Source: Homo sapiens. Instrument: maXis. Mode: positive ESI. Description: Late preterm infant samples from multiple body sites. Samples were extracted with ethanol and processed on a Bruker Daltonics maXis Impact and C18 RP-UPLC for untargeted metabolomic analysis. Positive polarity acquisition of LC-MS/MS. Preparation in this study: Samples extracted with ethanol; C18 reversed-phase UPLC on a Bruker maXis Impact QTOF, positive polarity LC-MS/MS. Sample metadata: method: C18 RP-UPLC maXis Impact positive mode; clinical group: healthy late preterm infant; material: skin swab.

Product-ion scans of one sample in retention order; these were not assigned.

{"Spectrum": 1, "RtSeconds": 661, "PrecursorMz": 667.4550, "productMz": [115.075,117.089,157.106,174.072,186.123,290.155,325.200,365.149,380.244,387.238,389.254,408.263,409.267,409.764,438.291,447.292,467.312,496.335,503.320,505.345,525.352,554.364,561.363,563.376,619.401,621.420,667.454], "y": [4.4,2.5,2.1,3.3,2.0,1.7,2.1,2.9,2.1,2.5,2.4,2.4,6.9,1.7,4.0,5.3,5.5,2.3,2.8,2.7,2.6,2.0,1.6,3.1,2.5,3.0,100.0]}

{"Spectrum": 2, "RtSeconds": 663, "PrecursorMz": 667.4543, "productMz": [99.081,115.075,117.092,157.101,174.075,175.132,186.124,203.091,215.147,261.130,331.204,351.223,365.137,371.235,380.249,389.252,409.262,437.279,438.292,438.791,445.280,447.300,467.311,467.815,496.329,505.336,525.351,563.385,564.389,621.416,667.454], "y": [1.9,2.1,1.8,1.9,2.1,2.1,2.5,1.5,2.2,1.2,2.1,1.3,1.3,1.7,2.9,3.5,3.0,1.4,3.9,3.5,1.4,2.7,2.1,1.4,3.5,3.5,1.7,3.9,1.6,3.7,100.0]}

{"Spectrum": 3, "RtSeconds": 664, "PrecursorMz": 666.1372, "productMz": [115.074,117.090,186.127,203.096,244.164,313.199,351.226,371.243,379.237,380.248,380.742,389.253,409.269,409.765,429.284,438.288,438.792,439.298,445.270,447.299,448.302,466.302,467.305,467.809,496.326,496.834,503.326,505.336,506.339,525.346,554.370,563.373,619.406,621.417,622.423], "y": [40.1,47.5,57.1,38.7,36.6,46.5,50.9,43.1,35.5,79.5,70.3,79.7,88.9,49.8,44.7,100.0,83.0,30.2,35.5,93.1,32.3,53.9,80.4,61.8,36.2,31.3,49.3,68.2,56.7,60.4,57.1,95.8,32.5,82.0,31.8]}

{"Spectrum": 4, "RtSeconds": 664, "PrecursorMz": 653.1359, "productMz": [87.046,101.098,108.087,115.076,117.091,137.109,157.124,166.130,174.075,175.133,195.149,203.095,215.147,233.173,313.202,337.059,337.105,338.111,365.154,371.242,387.241,389.251,390.248,429.275,445.284,447.296,487.324,503.323,505.337,561.361,563.374,621.420,649.449,649.774], "y": [9.0,4.9,29.2,13.6,22.9,18.6,13.5,3.9,7.1,19.5,6.5,4.2,5.1,12.7,6.1,5.2,100.0,22.2,3.7,4.2,3.9,12.0,4.4,4.1,8.0,18.9,7.0,4.5,13.5,5.5,13.2,10.8,4.8,8.5]}

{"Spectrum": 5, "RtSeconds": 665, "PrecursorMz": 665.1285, "productMz": [115.076,117.091,157.105,174.070,175.133,203.096,215.143,261.136,313.199,331.210,342.219,371.245,380.246,389.251,409.268,409.767,438.286,438.791,447.293,448.297,467.311,467.804,496.328,496.831,497.326,503.325,505.336,525.344,554.372,563.377,621.420,622.418], "y": [37.0,41.0,32.6,30.3,59.2,32.7,40.1,27.9,42.2,46.2,48.9,37.3,80.2,72.3,74.6,45.4,79.7,44.5,96.0,32.7,81.6,30.3,63.8,37.3,28.9,48.9,100.0,46.8,49.9,92.5,82.3,28.0]}

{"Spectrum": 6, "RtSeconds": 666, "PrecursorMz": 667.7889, "productMz": [115.076,117.090,174.072,175.133,232.111,233.177,261.138,313.200,331.211,342.220,351.224,371.242,380.247,380.745,389.250,409.269,409.773,438.289,438.790,447.293,448.298,467.313,467.810,496.330,496.832,505.334,506.334,525.352,525.853,554.373,563.377,564.377,619.402,621.423,622.424,667.789], "y": [1.0,2.0,1.1,1.5,1.5,1.0,1.1,1.5,1.1,1.3,1.3,2.0,3.1,1.1,3.2,3.6,1.4,3.5,2.2,3.8,1.1,2.0,2.0,2.8,1.3,4.4,1.6,1.1,1.5,1.1,3.1,1.4,1.5,2.9,1.4,100.0]}

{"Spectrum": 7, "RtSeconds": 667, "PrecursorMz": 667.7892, "productMz": [117.091,157.106,157.124,174.072,175.133,186.124,233.176,273.187,313.198,331.213,342.218,351.225,371.240,380.245,380.745,389.251,409.267,429.287,438.293,438.789,447.293,448.298,467.309,467.814,496.332,496.836,503.322,505.337,525.354,525.854,554.371,563.376,564.377,621.423,667.789], "y": [2.3,1.0,1.2,1.3,1.8,1.5,1.1,0.9,1.6,1.1,1.3,1.6,1.0,3.0,1.6,3.6,4.8,1.0,3.2,2.1,3.9,1.1,3.5,1.3,1.9,1.4,1.0,3.1,2.2,1.5,2.0,2.6,1.1,4.0,100.0]}

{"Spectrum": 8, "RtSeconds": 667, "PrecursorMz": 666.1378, "productMz": [99.081,117.091,155.078,157.104,157.121,175.132,186.124,203.094,232.115,261.138,313.200,331.208,342.221,351.228,371.246,380.244,380.749,389.251,409.269,409.768,438.287,438.788,447.292,467.311,467.810,496.332,496.834,503.317,505.334,563.379,583.395,621.420,622.424], "y": [25.2,33.0,28.8,35.4,23.7,47.8,45.3,27.3,29.3,26.1,34.0,22.8,24.0,30.9,34.4,50.1,30.7,95.6,67.7,27.8,96.6,41.8,96.2,67.5,41.8,57.9,34.5,24.6,71.0,64.8,28.5,100.0,39.6]}

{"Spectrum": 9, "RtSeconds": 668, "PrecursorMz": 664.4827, "productMz": [117.092,157.104,175.134,186.123,233.173,313.200,342.222,351.229,371.243,380.246,380.751,389.254,390.254,409.267,409.768,438.287,438.790,447.293,448.299,467.310,467.812,468.315,496.334,496.835,497.328,505.333,506.337,525.351,525.851,526.354,554.378,554.875,563.377,583.394,621.419,622.417], "y": [46.9,29.9,40.4,31.5,22.2,25.6,21.1,21.1,24.4,47.4,34.4,60.3,16.3,100.0,37.4,79.5,31.1,67.2,20.9,60.6,38.7,21.4,54.6,45.1,20.9,49.6,20.2,44.3,23.6,19.7,22.4,19.9,62.7,23.3,57.1,15.7]}

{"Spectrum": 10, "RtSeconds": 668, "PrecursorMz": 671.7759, "productMz": [117.091,174.072,175.130,203.092,204.093,209.032,232.120,247.050,249.047,250.865,261.134,286.884,288.882,307.105,365.146,447.308,481.232,505.336,539.264,563.375,621.417,667.461,667.790,668.022,668.122,668.457,668.541,668.794,668.944,669.125,669.409,669.462,669.782], "y": [1.2,2.7,1.3,3.1,1.2,1.3,1.6,1.3,1.4,1.4,1.2,1.6,1.6,1.9,1.3,1.9,2.1,2.6,1.6,3.6,2.5,2.0,14.2,1.5,100.0,65.1,1.3,33.6,1.3,9.6,1.8,3.0,1.4]}

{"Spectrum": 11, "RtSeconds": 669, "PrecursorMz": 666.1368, "productMz": [117.092,157.104,174.073,175.133,186.125,203.093,215.148,233.174,313.199,331.210,342.222,351.227,380.245,380.750,389.253,409.269,409.770,429.285,438.287,438.790,447.295,448.296,467.309,467.809,496.331,496.837,505.335,506.338,525.353,525.854,554.373,563.377,583.392,621.420,641.439], "y": [51.5,31.6,24.0,38.8,33.1,26.6,22.4,26.0,32.6,38.3,21.7,42.1,51.1,24.3,64.9,78.1,31.7,23.9,75.1,48.5,100.0,35.1,52.0,37.5,58.1,27.4,89.3,25.6,48.9,27.7,35.2,55.2,23.0,85.4,23.0]}

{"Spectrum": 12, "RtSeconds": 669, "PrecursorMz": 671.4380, "productMz": [174.070,203.093,249.065,286.884,307.101,447.294,505.335,621.418,667.453,667.789,668.124,668.346,668.459,668.792,669.127,669.440,669.465], "y": [1.4,1.8,2.0,1.6,1.4,1.2,1.1,1.6,6.3,89.4,100.0,1.2,65.3,21.5,8.5,1.3,1.4]}

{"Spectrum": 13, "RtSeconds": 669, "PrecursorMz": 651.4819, "productMz": [79.067,87.045,99.081,101.099,108.086,115.075,117.092,137.106,157.125,166.127,175.133,186.125,195.148,215.152,233.175,291.218,313.202,331.206,337.106,338.113,387.235,389.254,429.289,447.293,487.332,503.326,505.333,506.343,561.355,563.378,564.379,621.418,648.104,648.443,648.775,649.112], "y": [11.5,23.0,18.3,9.8,66.2,14.9,56.9,25.8,26.9,28.1,50.4,14.7,12.3,8.3,28.3,14.9,9.8,13.5,100.0,23.8,10.0,34.8,14.1,34.2,10.6,9.1,31.7,8.0,9.8,27.3,7.9,25.1,38.2,74.9,26.3,17.1]}

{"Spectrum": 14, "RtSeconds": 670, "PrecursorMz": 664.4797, "productMz": [117.093,174.073,175.134,186.125,203.092,233.174,313.199,331.206,351.223,371.242,380.246,380.750,389.250,400.263,409.268,409.770,429.283,438.288,438.791,439.296,447.292,448.299,467.309,467.810,496.330,496.832,505.337,506.338,525.352,525.848,526.352,554.371,554.871,563.380,621.419,622.424], "y": [48.0,20.8,33.1,25.9,25.4,26.0,36.7,28.5,40.4,28.1,52.3,22.5,72.5,19.5,90.1,30.6,23.2,100.0,44.4,19.8,92.7,24.6,69.7,46.5,53.7,38.2,66.8,22.5,47.6,26.9,19.4,24.7,29.2,63.8,75.7,21.3]}

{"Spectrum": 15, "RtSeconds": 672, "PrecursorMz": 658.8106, "productMz": [115.075,117.092,157.104,157.122,175.134,186.127,233.176,313.200,322.206,331.206,342.220,351.226,371.244,380.247,380.749,389.251,409.267,409.772,438.287,438.790,447.293,467.308,467.811,487.325,496.329,496.834,505.338,506.339,525.351,525.854,545.370,554.374,563.377,583.396,621.421,622.426], "y": [17.1,39.8,26.5,18.4,41.0,20.6,22.8,30.0,26.2,23.1,18.2,55.1,26.2,70.4,31.5,58.2,100.0,51.1,92.4,43.8,89.6,89.7,45.8,18.3,80.6,34.7,56.9,22.5,42.8,19.8,20.1,19.8,33.4,24.6,32.4,18.9]}

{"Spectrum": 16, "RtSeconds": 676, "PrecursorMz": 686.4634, "productMz": [99.082,174.075,175.134,203.097,261.135,337.103,351.730,371.245,380.748,389.259,409.262,438.291,438.788,447.290,467.315,505.334,524.344,554.373,679.465,686.465], "y": [5.3,5.6,6.8,6.1,5.3,9.3,5.3,5.1,6.0,6.3,7.1,6.3,7.1,11.5,7.8,10.0,5.5,5.2,12.5,100.0]}

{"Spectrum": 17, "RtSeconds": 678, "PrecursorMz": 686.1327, "productMz": [115.075,117.092,155.077,173.116,175.075,175.129,186.123,322.206,371.238,380.246,389.251,409.267,437.288,438.290,438.784,447.292,467.316,467.813,496.325,496.830,503.329,505.335,516.342,525.355,554.378,554.890,561.365,563.381,619.407,621.428,622.420,677.444,678.444,679.462,680.464,686.129], "y": [12.7,11.3,4.9,4.7,5.3,6.5,14.2,12.2,9.0,5.9,9.4,12.5,5.8,8.5,6.4,8.9,9.5,4.7,7.3,5.2,6.4,6.5,4.7,6.2,5.6,8.0,8.3,14.6,10.4,15.2,6.1,7.7,5.0,10.3,8.4,100.0]}

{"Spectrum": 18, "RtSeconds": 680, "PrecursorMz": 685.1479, "productMz": [117.093,157.125,175.134,232.113,244.166,273.191,290.155,331.206,371.242,380.243,389.251,390.256,408.257,409.269,409.771,429.300,438.288,438.789,447.289,466.280,467.307,467.815,496.332,496.828,505.332,525.344,525.848,545.368,554.371,561.365,563.379,619.401,621.422,622.427,679.466,680.464], "y": [43.6,26.1,27.5,31.6,25.5,25.2,26.8,28.0,53.0,45.4,46.1,24.5,26.4,70.0,35.1,24.8,100.0,45.7,91.1,27.3,79.2,34.9,51.9,27.5,66.5,35.5,26.4,23.4,38.5,31.6,59.4,27.3,76.4,24.3,56.6,40.4]}

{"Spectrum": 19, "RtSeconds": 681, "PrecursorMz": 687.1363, "productMz": [115.074,117.091,157.105,157.122,175.131,186.125,233.174,313.199,351.226,380.248,380.744,389.253,409.267,437.282,438.288,438.787,447.297,448.301,466.300,467.311,467.811,496.329,496.832,505.338,524.346,525.353,525.852,554.371,554.876,563.377,583.397,621.418,622.417,641.421,679.465,687.137], "y": [1.7,2.0,1.6,1.4,1.8,2.7,2.0,2.3,2.3,4.1,1.6,4.4,5.0,1.7,8.2,2.7,5.2,1.7,1.5,5.3,2.9,4.2,2.4,6.1,1.5,3.3,1.7,3.2,1.6,3.2,2.4,4.4,1.6,1.6,5.3,100.0]}

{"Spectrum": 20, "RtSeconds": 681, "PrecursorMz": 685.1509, "productMz": [81.032,99.081,117.089,157.103,175.133,186.124,233.174,313.199,351.225,371.240,380.247,389.256,390.256,409.240,409.269,409.770,437.775,438.290,438.787,445.276,447.294,448.298,467.310,467.813,496.327,496.830,505.339,506.340,525.351,525.859,554.376,563.373,621.419,622.424,679.464,680.466], "y": [24.0,24.5,24.0,29.6,32.5,31.1,33.2,52.5,26.6,47.8,65.7,74.8,33.0,25.6,62.6,54.6,24.5,92.5,29.9,32.5,100.0,27.8,86.3,64.9,75.3,29.6,88.7,28.2,39.3,30.1,52.3,60.4,77.6,36.2,82.3,38.6]}

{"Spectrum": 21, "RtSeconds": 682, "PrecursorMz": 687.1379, "productMz": [99.082,117.092,157.106,186.124,313.199,331.212,342.219,351.229,371.243,380.247,380.750,389.253,390.254,409.266,409.764,438.287,438.791,447.293,448.285,467.307,467.808,496.328,496.831,505.338,525.349,525.853,554.369,563.378,564.376,583.390,612.406,621.422,622.424,679.465,680.467,687.136], "y": [1.3,2.5,3.1,2.0,1.9,1.8,1.3,2.5,2.0,4.8,1.4,3.3,1.4,5.7,2.9,4.8,3.3,4.9,1.3,4.9,2.3,4.2,2.4,4.0,2.7,1.6,2.7,3.4,1.7,1.6,1.6,3.6,1.7,5.2,2.4,100.0]}

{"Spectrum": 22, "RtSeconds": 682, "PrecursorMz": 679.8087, "productMz": [117.091,157.105,157.123,175.134,186.124,233.175,313.197,337.106,338.110,351.224,365.136,366.140,380.245,380.749,389.250,409.266,409.770,438.289,438.791,447.295,448.304,467.309,467.812,496.329,496.829,505.340,525.352,554.372,554.868,563.378,583.395,621.421,676.782,677.122,677.407,677.449], "y": [21.1,11.6,10.6,11.6,16.0,17.5,13.9,54.3,10.2,13.8,100.0,28.0,31.6,15.9,23.0,41.8,13.3,46.2,20.3,28.6,9.3,30.2,14.1,19.3,15.2,17.2,20.6,11.2,11.3,16.5,12.7,16.5,35.9,36.0,12.6,23.2]}

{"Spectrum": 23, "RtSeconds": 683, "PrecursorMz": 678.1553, "productMz": [115.076,117.092,157.109,175.134,186.126,215.143,233.177,288.881,337.105,342.229,351.225,365.135,366.140,371.243,380.247,380.747,389.248,400.259,409.270,437.282,438.289,438.790,447.292,467.306,467.813,487.323,496.333,496.831,505.332,506.338,525.352,554.378,554.874,563.378,583.398,621.412], "y": [14.1,16.1,8.3,9.1,11.3,7.8,11.3,7.9,39.5,7.2,12.6,100.0,20.8,9.0,26.1,10.7,15.8,7.2,24.8,11.3,31.8,14.2,36.2,25.4,9.7,8.1,15.3,17.1,17.9,7.0,20.6,8.3,7.9,11.3,11.3,12.3]}

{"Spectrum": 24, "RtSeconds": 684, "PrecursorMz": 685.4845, "productMz": [117.091,157.105,175.135,186.123,233.178,313.202,351.224,371.242,380.247,380.751,389.253,390.256,409.268,409.770,438.290,438.792,447.293,448.296,467.311,467.811,496.333,496.834,503.321,505.334,525.350,525.853,554.373,554.878,563.376,564.380,583.390,621.416,622.427,679.462,680.462], "y": [43.4,22.8,37.0,36.6,20.8,25.4,35.4,39.3,89.0,20.0,71.5,19.8,77.1,43.0,91.8,45.0,100.0,26.0,66.3,52.7,76.1,34.1,26.9,75.6,45.9,24.9,39.7,22.9,52.5,38.8,21.3,85.9,29.9,82.8,33.5]}

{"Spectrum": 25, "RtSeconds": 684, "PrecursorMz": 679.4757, "productMz": [115.078,117.092,157.102,175.133,186.124,215.144,233.177,313.199,337.107,342.222,351.225,365.137,366.139,380.248,380.750,389.248,409.263,409.765,438.287,438.790,447.292,448.299,467.308,467.811,496.330,496.831,505.334,525.351,525.852,554.375,563.379,583.397,621.414,676.785,677.123,677.447], "y": [11.8,28.4,15.7,30.3,17.1,10.2,16.1,13.3,34.2,17.1,15.3,100.0,24.6,38.3,12.1,23.9,39.1,20.8,54.2,21.0,49.6,14.6,36.5,23.4,35.4,19.0,35.1,25.0,11.7,17.8,24.3,11.6,27.3,12.0,21.8,13.3]}

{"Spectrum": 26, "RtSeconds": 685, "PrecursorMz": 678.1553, "productMz": [117.093,175.132,186.124,233.172,313.200,331.207,337.106,338.109,342.220,351.226,365.137,366.139,371.241,380.245,380.749,389.252,409.266,409.769,429.280,437.284,438.286,438.790,447.295,467.308,467.812,468.313,487.327,496.332,496.828,505.337,525.352,525.852,554.370,554.875,563.381,621.419], "y": [27.3,21.6,13.4,12.7,15.3,9.7,64.2,9.7,10.6,25.3,100.0,18.2,15.4,35.2,14.8,17.4,44.9,21.4,9.8,15.5,36.6,29.7,34.2,48.5,21.4,9.7,9.7,29.3,13.1,32.9,37.3,15.1,14.6,16.9,20.5,18.6]}

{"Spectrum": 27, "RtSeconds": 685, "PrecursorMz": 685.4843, "productMz": [117.092,157.104,175.133,186.124,215.146,233.175,244.164,313.202,331.211,342.221,351.226,371.241,380.245,380.746,389.252,409.268,409.769,438.286,438.791,447.294,467.308,467.813,496.328,496.833,505.334,506.341,525.351,525.852,554.375,563.378,564.379,603.408,621.421,622.422,679.460,680.472], "y": [42.9,29.7,47.8,31.5,30.5,24.1,22.1,37.7,30.1,23.6,50.3,24.1,67.0,30.1,58.3,82.5,38.9,85.4,61.5,83.6,91.2,48.1,75.0,37.6,89.1,23.1,57.5,26.9,45.0,67.8,22.9,21.2,70.5,34.7,100.0,30.7]}

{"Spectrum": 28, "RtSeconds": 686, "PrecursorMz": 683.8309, "productMz": [117.093,157.105,157.122,175.134,186.125,233.176,313.198,331.212,351.224,371.243,380.246,380.753,389.252,409.268,409.771,429.286,438.290,438.791,447.293,467.311,467.812,496.329,496.831,505.333,506.343,525.355,525.854,554.373,563.379,564.385,583.391,583.899,621.420,622.419,679.459,680.465], "y": [45.1,37.1,25.6,25.2,30.8,33.7,30.5,24.0,31.5,34.1,78.9,22.9,88.5,82.5,60.1,22.7,100.0,53.8,90.3,76.1,63.7,79.8,40.6,78.6,27.5,57.6,40.3,47.3,65.1,23.8,26.2,28.8,70.2,32.5,85.2,32.5]}

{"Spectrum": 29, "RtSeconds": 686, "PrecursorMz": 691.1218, "productMz": [117.091,174.072,175.072,209.034,232.113,249.064,261.132,307.110,365.145,423.207,425.183,481.238,505.333,563.371,597.317,621.418,657.359,679.462,686.801,687.137,687.470,687.585,687.806,687.926,688.139,688.474,688.552,688.800,689.139], "y": [1.0,1.1,1.4,1.4,1.6,1.6,1.5,1.3,1.0,1.3,1.2,1.0,2.2,1.7,1.4,1.6,1.3,2.3,3.0,16.8,100.0,2.0,75.4,1.2,40.2,10.9,1.1,2.7,1.1]}

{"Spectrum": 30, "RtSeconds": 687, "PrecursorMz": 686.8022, "productMz": [117.093,157.122,175.134,186.123,233.175,244.167,313.198,331.215,351.227,371.242,380.247,380.747,389.251,409.267,409.770,429.283,438.288,438.792,447.293,467.310,467.809,496.332,496.832,505.336,506.343,525.352,525.852,554.367,563.375,583.396,612.418,621.417,622.427,679.462,680.464,686.801], "y": [3.0,1.3,1.6,1.7,1.6,1.3,1.9,1.4,1.7,1.8,4.6,1.8,5.2,5.0,2.4,1.4,5.6,2.7,6.1,5.1,2.6,4.3,2.5,5.0,1.5,3.1,1.3,2.5,4.0,1.3,1.2,5.2,1.5,5.1,2.2,100.0]}

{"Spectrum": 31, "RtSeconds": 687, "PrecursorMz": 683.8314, "productMz": [117.091,157.105,175.133,186.123,233.173,313.199,351.225,365.137,371.242,380.245,380.745,389.252,409.270,409.767,429.283,438.288,438.789,439.289,447.293,448.297,467.308,467.813,496.331,496.829,505.336,506.341,525.349,525.853,554.375,554.876,563.377,583.394,621.418,622.424,679.461,680.463], "y": [45.4,31.7,34.7,32.5,25.6,22.8,36.4,23.3,39.5,67.2,25.2,80.2,100.0,46.7,22.3,92.9,50.8,22.1,98.1,29.4,75.0,55.9,76.7,33.3,84.0,28.4,58.7,43.0,41.6,29.4,63.3,23.4,73.2,30.3,79.2,33.7]}

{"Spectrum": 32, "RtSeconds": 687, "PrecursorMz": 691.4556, "productMz": [154.057,174.074,175.069,175.135,203.094,204.086,232.110,247.042,249.065,251.062,290.157,305.083,307.105,347.138,423.188,447.295,481.236,505.336,539.262,541.270,563.379,597.301,621.419,655.357,679.458,686.790,687.139,687.472,687.714,687.804,688.139,688.469,688.815,689.139,691.462], "y": [1.2,4.2,1.7,1.2,2.3,1.4,3.6,1.5,1.6,1.2,1.6,1.5,3.1,1.6,1.6,1.4,1.9,3.9,2.6,1.4,2.5,1.6,2.7,1.8,3.7,2.1,4.2,19.3,1.3,100.0,45.6,18.5,5.8,1.2,4.4]}

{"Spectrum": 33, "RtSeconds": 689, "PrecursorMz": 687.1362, "productMz": [117.091,157.105,175.133,186.124,233.175,313.197,351.224,351.729,371.239,380.247,380.748,389.252,409.267,409.767,429.280,438.287,438.792,447.293,448.295,467.310,467.809,496.328,496.832,505.337,506.341,525.349,525.849,554.372,554.878,563.378,583.395,621.421,622.424,679.458,680.463,687.136], "y": [2.1,1.0,1.3,1.7,1.1,1.3,2.2,1.1,1.4,3.7,1.3,3.1,4.4,1.7,1.0,5.1,3.0,4.3,1.0,4.7,1.8,2.8,2.1,3.6,1.0,1.7,1.0,1.3,1.3,3.7,1.0,4.1,1.6,4.2,2.1,100.0]}

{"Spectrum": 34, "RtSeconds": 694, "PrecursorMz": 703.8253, "productMz": [115.078,117.092,186.123,365.135,366.140,380.238,389.256,400.257,408.262,409.266,437.288,438.284,447.296,467.310,467.812,503.319,505.331,524.842,563.381,621.409,679.454], "y": [20.4,17.1,12.1,100.0,14.8,24.0,12.9,11.1,12.7,13.4,14.3,24.1,14.6,17.0,14.5,12.2,13.4,10.3,11.3,10.8,19.2]}

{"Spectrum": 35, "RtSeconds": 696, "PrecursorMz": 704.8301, "productMz": [117.092,157.102,174.071,186.123,215.138,232.119,233.170,273.190,313.198,331.216,365.137,366.141,379.746,380.248,380.754,381.252,387.229,389.252,409.760,438.284,445.273,447.293,466.302,467.310,467.811,496.326,503.319,505.338,525.363,554.362,563.372,619.407,621.422,677.445,679.460,687.144], "y": [16.7,9.3,7.2,12.1,7.2,7.9,9.6,7.0,10.0,8.0,100.0,15.9,10.4,12.7,14.3,6.9,6.9,16.0,8.6,22.9,8.2,13.8,9.4,17.8,14.6,22.9,6.8,12.2,16.6,7.1,11.4,13.1,16.1,9.2,24.3,7.3]}

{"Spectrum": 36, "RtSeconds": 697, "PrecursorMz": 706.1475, "productMz": [115.077,117.089,249.062,342.222,350.216,351.225,365.136,366.141,371.236,379.242,380.246,389.249,409.270,409.772,437.284,438.288,438.784,447.294,467.308,467.810,468.297,495.326,496.333,497.339,505.305,505.341,525.353,554.376,563.377,564.381,621.417,679.457,680.464,706.146], "y": [3.0,3.7,2.6,3.5,1.7,1.8,30.3,9.1,2.0,2.7,5.8,4.5,5.0,1.8,1.9,4.5,2.3,5.3,6.8,4.8,2.0,2.6,4.9,2.0,1.8,5.2,3.8,2.5,2.7,2.1,3.9,4.2,1.8,100.0]}

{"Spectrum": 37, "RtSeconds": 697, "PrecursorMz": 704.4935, "productMz": [117.091,157.119,175.130,186.126,215.141,232.115,313.190,365.134,366.141,380.247,387.238,389.254,409.269,409.772,438.285,438.784,447.293,448.301,466.296,467.315,495.320,496.331,496.832,505.340,506.339,525.350,525.856,554.370,563.370,619.401,621.419,622.428,677.451,679.462,680.457], "y": [16.4,11.8,12.5,15.1,11.8,13.9,16.0,100.0,24.3,38.5,14.1,30.2,38.5,21.7,41.6,13.5,26.4,11.8,16.2,39.3,14.8,31.6,24.4,19.6,13.8,28.4,14.0,15.3,26.6,15.9,31.5,20.6,14.6,25.1,14.3]}

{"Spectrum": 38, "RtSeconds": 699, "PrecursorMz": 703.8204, "productMz": [115.077,117.092,157.100,157.126,175.135,186.123,215.145,233.174,273.191,313.199,331.209,365.134,366.150,371.240,379.238,380.247,389.255,409.266,409.765,438.289,438.795,447.294,467.310,467.806,496.330,496.830,505.338,506.338,525.346,525.855,553.359,554.373,563.376,564.385,621.424,679.461], "y": [20.5,33.8,30.3,19.6,28.1,17.7,22.6,18.6,31.0,21.4,18.9,100.0,17.3,20.8,17.0,32.8,44.3,58.1,31.2,54.1,22.8,61.9,58.1,28.6,38.9,23.7,42.3,25.4,48.6,26.6,16.8,27.6,43.3,18.0,39.4,45.4]}

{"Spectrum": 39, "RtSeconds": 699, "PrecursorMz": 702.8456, "productMz": [115.076,117.091,157.104,175.133,186.127,233.175,313.197,331.212,351.222,365.139,371.245,380.245,380.751,389.251,390.256,409.267,409.771,438.288,438.790,447.293,448.296,467.313,467.807,496.328,496.834,505.338,525.351,525.849,554.366,554.869,563.377,583.388,612.417,621.421,679.459,680.459], "y": [28.3,62.6,29.2,43.9,50.8,28.1,38.6,32.3,41.5,91.7,37.1,51.5,31.6,39.3,31.1,79.4,60.5,90.9,77.0,80.8,31.6,72.2,57.1,100.0,49.4,76.7,49.9,51.5,40.3,25.9,53.7,48.5,31.1,56.8,66.6,36.2]}

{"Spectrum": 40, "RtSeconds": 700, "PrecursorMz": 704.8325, "productMz": [115.075,117.091,157.124,175.133,186.125,313.197,331.208,351.221,365.135,366.138,371.240,380.247,380.750,389.250,390.255,409.269,409.765,429.284,438.287,438.786,447.296,467.306,467.803,496.330,496.836,505.339,525.347,525.854,554.370,554.873,563.382,583.385,621.415,622.425,679.463,680.459], "y": [13.9,22.9,13.2,26.7,17.9,30.4,13.9,18.8,100.0,14.0,20.8,37.9,20.2,37.1,21.5,46.0,18.7,17.3,35.8,29.6,59.2,52.8,13.9,44.4,25.1,40.6,41.6,22.9,14.8,15.4,50.7,17.9,33.6,19.8,33.5,15.9]}
